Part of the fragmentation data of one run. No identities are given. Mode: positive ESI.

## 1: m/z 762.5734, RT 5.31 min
184.0728, 139; 704.5189, 1000; 762.5729, 254

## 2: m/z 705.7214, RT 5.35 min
124.9997, 34; 184.0728, 1000; 185.0762, 346; 703.2643, 43

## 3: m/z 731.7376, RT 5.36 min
184.0729, 474; 185.0761, 97; 331.3382, 38; 349.3452, 104; 366.3728, 1000; 655.5239, 45; 714.5454, 32; 731.7381, 431

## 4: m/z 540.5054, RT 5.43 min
59.0645, 176; 59.0894, 6; 177.1090, 10; 264.2546, 6; 264.2718, 9; 430.3711, 8; 446.3721, 16; 464.4474, 28; 482.4491, 25; 505.3749, 21; 505.4764, 32; 523.3870, 73; 540.5062, 1000

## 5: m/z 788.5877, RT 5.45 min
184.0728, 130; 599.5028, 54; 730.5368, 1000; 788.5888, 217

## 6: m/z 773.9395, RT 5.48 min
138.0538, 143; 168.0659, 105; 184.0728, 127; 204.0852, 252; 264.2672, 268; 274.0912, 799; 292.1028, 649; 366.1389, 573; 454.1541, 224; 530.5225, 147; 548.5377, 857; 566.5450, 192; 619.3941, 113; 628.3928, 294; 657.2299, 536; 710.5908, 181; 715.5443, 260; 773.9436, 1000

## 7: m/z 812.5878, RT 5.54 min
184.0718, 130; 535.5063, 42; 627.5220, 53; 671.4993, 36; 754.5344, 1000

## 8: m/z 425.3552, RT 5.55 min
57.0751, 388; 59.0651, 245; 71.0872, 305; 85.1050, 277; 89.0615, 134; 127.0785, 259; 127.1501, 399; 155.0708, 862; 205.1119, 152; 239.1559, 164; 240.1479, 164; 281.2084, 1000; 299.2203, 306; 408.3282, 214; 408.3575, 214

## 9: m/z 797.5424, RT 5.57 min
102.0544, 200; 184.0741, 121; 222.0135, 250; 279.2672, 87; 324.2866, 151; 359.2590, 120; 496.2927, 57; 496.3392, 109; 537.5052, 50; 540.2679, 314; 576.4981, 97; 581.4875, 665; 614.5055, 113; 680.5502, 49; 695.4492, 64; 696.4597, 53; 698.5336, 78; 780.5107, 1000

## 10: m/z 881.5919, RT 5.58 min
184.0741, 64; 497.3338, 21; 557.5280, 33; 601.5203, 94; 602.5200, 311; 603.5255, 309; 604.5254, 603; 630.5522, 21; 780.5464, 303; 781.5588, 47; 781.5768, 20; 782.5490, 32; 822.5590, 38; 823.5662, 613; 837.5096, 22; 863.6046, 19; 864.5612, 248; 881.5914, 1000

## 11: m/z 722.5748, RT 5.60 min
184.0733, 318; 664.5260, 910; 722.5666, 1000

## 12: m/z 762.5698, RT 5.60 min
184.0727, 134; 621.4861, 1000; 704.5202, 701

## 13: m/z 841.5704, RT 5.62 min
625.5170, 1000; 783.5587, 84; 824.5428, 225; 841.5676, 336

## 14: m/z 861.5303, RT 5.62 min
184.0731, 184; 575.5082, 84; 601.5158, 628; 605.5510, 58; 645.5448, 86; 675.5259, 44; 676.5418, 395; 720.4566, 30; 730.5368, 945; 758.4139, 54; 779.5256, 64; 801.4581, 77; 801.5301, 51; 802.4965, 41; 803.5357, 41; 844.5676, 37; 844.5892, 43; 861.5430, 1000

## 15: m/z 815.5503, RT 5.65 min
184.0723, 81; 313.2719, 54; 599.5001, 1000; 756.5472, 50; 757.5529, 741; 798.5231, 216

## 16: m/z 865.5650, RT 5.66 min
184.0729, 55; 649.5162, 1000; 806.5579, 50; 807.5685, 674; 848.5367, 208

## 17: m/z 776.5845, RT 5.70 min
184.0725, 226; 718.5355, 928; 776.5766, 1000

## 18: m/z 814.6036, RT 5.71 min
184.0728, 111; 756.5491, 1000; 814.5999, 207

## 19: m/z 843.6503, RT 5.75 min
184.0727, 102; 339.2884, 51; 340.2901, 54; 565.5118, 42; 566.5206, 238; 625.5181, 122; 626.5225, 206; 627.5242, 946; 756.5494, 1000; 826.5527, 368

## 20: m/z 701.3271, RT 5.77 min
59.0647, 39; 184.0724, 1000; 415.3357, 51; 521.4980, 230; 560.4623, 952; 560.4865, 337; 642.4724, 127; 683.5666, 131

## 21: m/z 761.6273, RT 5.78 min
184.0726, 226; 703.5708, 1000; 761.6190, 209

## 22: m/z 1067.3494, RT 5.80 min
184.0728, 111; 666.4747, 71; 703.5699, 1000; 704.5662, 35; 706.5404, 87; 725.5510, 672; 726.5461, 38; 726.5710, 31; 728.5182, 102

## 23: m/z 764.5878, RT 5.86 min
184.0730, 153; 579.5246, 66; 623.5019, 261; 706.5350, 1000

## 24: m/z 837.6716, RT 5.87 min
651.5344, 140; 652.5359, 1000; 706.5369, 46

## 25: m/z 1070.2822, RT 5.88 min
184.0743, 100; 706.5345, 981; 720.5687, 44; 728.5188, 1000; 729.5357, 33; 1070.2855, 967

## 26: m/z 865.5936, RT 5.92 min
605.5455, 1000; 649.5156, 54; 734.5518, 51; 782.5660, 56; 807.5677, 68; 848.5583, 157; 865.5833, 307

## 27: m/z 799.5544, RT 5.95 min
102.0562, 197; 184.0719, 104; 279.2685, 53; 324.2897, 135; 361.2737, 89; 391.2886, 64; 392.2983, 39; 496.3055, 75; 496.3450, 42; 542.2869, 439; 583.5090, 862; 616.5297, 31; 739.5580, 126; 782.5329, 1000

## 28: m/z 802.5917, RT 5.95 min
102.0561, 8; 184.0732, 109; 585.5209, 22; 586.5255, 248; 603.5279, 31; 617.5290, 10; 619.4629, 8; 744.5560, 85; 785.5527, 107; 802.5914, 1000

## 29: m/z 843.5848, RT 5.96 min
627.5328, 1000; 826.5552, 174; 843.5786, 200

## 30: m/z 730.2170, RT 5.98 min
184.0733, 1000; 185.0746, 70; 668.4908, 34; 705.5892, 65; 706.5469, 34; 712.5809, 33; 727.5495, 31; 727.5763, 73

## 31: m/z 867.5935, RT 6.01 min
184.0741, 64; 607.5510, 39; 651.5321, 1000; 808.5745, 75; 809.5790, 661; 850.5548, 195; 867.5999, 502

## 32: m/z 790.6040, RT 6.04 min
184.0730, 136; 605.5402, 112; 649.5173, 152; 732.5502, 1000

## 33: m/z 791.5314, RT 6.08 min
184.0725, 152; 606.5444, 33; 650.5192, 115; 732.5504, 97; 733.5538, 1000

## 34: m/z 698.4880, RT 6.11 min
119.0859, 175; 311.2552, 186; 388.2558, 67; 557.4855, 176; 663.4417, 37; 681.3731, 30; 681.4688, 1000

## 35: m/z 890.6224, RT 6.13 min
613.5505, 102; 629.5466, 168; 630.5510, 1000; 759.5712, 66; 832.5809, 191; 873.5779, 37

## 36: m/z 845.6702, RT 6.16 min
184.0731, 92; 627.5339, 56; 628.5345, 99; 629.5396, 442; 758.5673, 1000; 828.5634, 111; 845.6611, 53

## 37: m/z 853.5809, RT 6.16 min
102.0553, 40; 184.0750, 37; 636.5374, 43; 637.5500, 322; 652.5273, 32; 653.5479, 167; 654.5545, 718; 668.5687, 167; 766.4787, 88; 766.5634, 30; 836.5671, 257; 853.5858, 1000

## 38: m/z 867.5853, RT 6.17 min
184.0728, 54; 651.5326, 1000; 808.5823, 42; 809.5862, 612; 850.5558, 198

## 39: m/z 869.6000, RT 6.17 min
653.5469, 1000; 782.5662, 189; 811.5961, 33; 852.5684, 175; 869.5971, 195

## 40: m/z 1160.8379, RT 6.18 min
184.0755, 102; 720.5563, 135; 732.5518, 118; 754.5309, 105; 758.5703, 557; 759.5734, 308; 780.5502, 630; 781.5525, 370; 782.5655, 254; 783.5654, 98; 804.5522, 246; 805.5526, 167; 808.5811, 280; 809.5791, 97; 809.6025, 72; 830.5710, 125; 831.5623, 68; 1160.8335, 1000

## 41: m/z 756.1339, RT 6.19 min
146.9841, 138; 184.0716, 1000; 185.0775, 116; 571.4646, 136; 572.4664, 272; 573.4750, 323; 696.4541, 75; 696.4653, 187; 697.4708, 404; 732.5428, 327; 732.5746, 192; 733.5357, 115; 733.5697, 154; 734.5203, 77; 734.5471, 231; 734.5726, 192; 735.5569, 366; 754.5331, 540

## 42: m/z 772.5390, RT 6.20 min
184.0725, 54; 185.0804, 11; 198.0870, 7; 339.2886, 29; 361.2695, 7; 385.2745, 216; 388.2580, 106; 508.2770, 9; 587.5383, 7; 623.5010, 9; 631.5021, 72; 631.5350, 26; 712.5492, 8; 714.5392, 9; 743.4638, 7; 754.5139, 28; 758.5684, 57; 772.5313, 1000

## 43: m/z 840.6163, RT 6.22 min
184.0726, 51; 653.5474, 78; 654.5511, 120; 655.5575, 1000; 699.5322, 223; 782.5665, 442

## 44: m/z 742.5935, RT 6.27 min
184.0723, 136; 313.2731, 45; 314.2752, 53; 315.2792, 31; 599.4990, 101; 600.5043, 122; 601.5065, 1000

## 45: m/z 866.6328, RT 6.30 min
184.0720, 100; 589.5541, 45; 605.5469, 40; 606.5519, 237; 680.5664, 45; 681.5700, 324; 808.5808, 1000

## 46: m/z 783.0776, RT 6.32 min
146.9818, 41; 184.0734, 1000; 185.0759, 80; 597.4877, 72; 598.4792, 60; 623.4957, 99; 624.4932, 38; 721.4719, 107; 723.4588, 37; 746.5703, 42; 747.4802, 42; 748.4799, 64; 758.5681, 470; 759.5728, 346; 760.5762, 67; 780.5300, 126; 780.5511, 291; 781.5474, 549

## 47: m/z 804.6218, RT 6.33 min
184.0721, 160; 746.5667, 1000; 804.6105, 663

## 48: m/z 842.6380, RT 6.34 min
184.0728, 107; 657.5699, 159; 784.5803, 1000

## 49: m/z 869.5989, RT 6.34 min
653.5491, 1000; 786.5831, 56; 811.5989, 86; 852.5722, 168; 869.6079, 577

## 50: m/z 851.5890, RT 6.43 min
102.0552, 122; 184.0726, 218; 307.2996, 31; 352.3189, 148; 385.2725, 90; 566.2793, 237; 635.5352, 543; 652.5355, 48; 655.5588, 72; 734.5637, 727; 735.5631, 58; 736.5706, 99; 792.5728, 59; 793.5864, 983; 834.5558, 630; 851.5844, 1000

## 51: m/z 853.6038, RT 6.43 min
102.0565, 111; 350.3039, 74; 389.3053, 59; 570.3164, 188; 593.5446, 39; 596.3292, 51; 625.5193, 78; 637.5515, 1000; 654.5501, 160; 736.5762, 59; 766.5550, 181; 795.6044, 38; 836.5727, 941; 853.6003, 887

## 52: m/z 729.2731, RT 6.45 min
184.0715, 694; 185.0705, 86; 264.2614, 82; 524.5226, 261; 548.5367, 59; 549.5436, 89; 588.5059, 1000; 603.5171, 31; 670.4835, 230; 705.5378, 67; 706.5272, 202; 706.5600, 371; 707.5374, 135; 711.5902, 305

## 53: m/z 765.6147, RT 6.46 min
579.5329, 110; 580.5353, 1000

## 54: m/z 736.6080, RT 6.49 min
125.0003, 54; 184.0728, 1000; 185.0758, 599; 186.0778, 346; 734.2124, 95

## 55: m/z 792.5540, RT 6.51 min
184.0733, 390; 605.5493, 43; 606.5533, 58; 607.5569, 313; 651.5333, 988; 734.5684, 1000

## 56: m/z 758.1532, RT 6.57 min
184.0721, 1000; 185.0811, 72; 481.3129, 33

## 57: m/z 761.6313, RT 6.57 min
86.0982, 51; 124.9999, 115; 184.0718, 1000; 184.8567, 69; 184.9617, 35; 185.0743, 511; 496.3379, 33; 497.3418, 47; 578.5189, 32; 759.1470, 227

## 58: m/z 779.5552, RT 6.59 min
184.0749, 9; 419.2546, 7; 445.2631, 9; 478.3267, 95; 504.3414, 103; 577.5132, 44; 594.5537, 34; 610.5250, 8; 638.4305, 22; 638.5242, 15; 651.4359, 39; 666.2780, 8; 666.3041, 8; 739.4581, 22; 760.5811, 44; 761.5779, 12; 772.5239, 8; 779.5552, 1000

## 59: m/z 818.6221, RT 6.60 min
184.0729, 216; 633.5685, 57; 677.5471, 212; 760.5809, 1000

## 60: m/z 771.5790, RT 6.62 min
184.0730, 401; 185.0763, 39; 577.5139, 33; 599.4990, 94; 628.5356, 72; 629.5385, 56; 630.5410, 325; 723.4901, 148; 760.5825, 1000

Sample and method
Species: Homo sapiens
Study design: Glioblastoma stem-like cells (GSC 8-11) were transduced with lentiviral shRNA against ACADM (two hairpins) or a scrambled control to see how lipid levels change when ACADM is knocked down. Each sample was split into four replicates for lipidomics.
Material: cultured cells
Genotype: scrambled shRNA control
Strain: GSC 8-11
Data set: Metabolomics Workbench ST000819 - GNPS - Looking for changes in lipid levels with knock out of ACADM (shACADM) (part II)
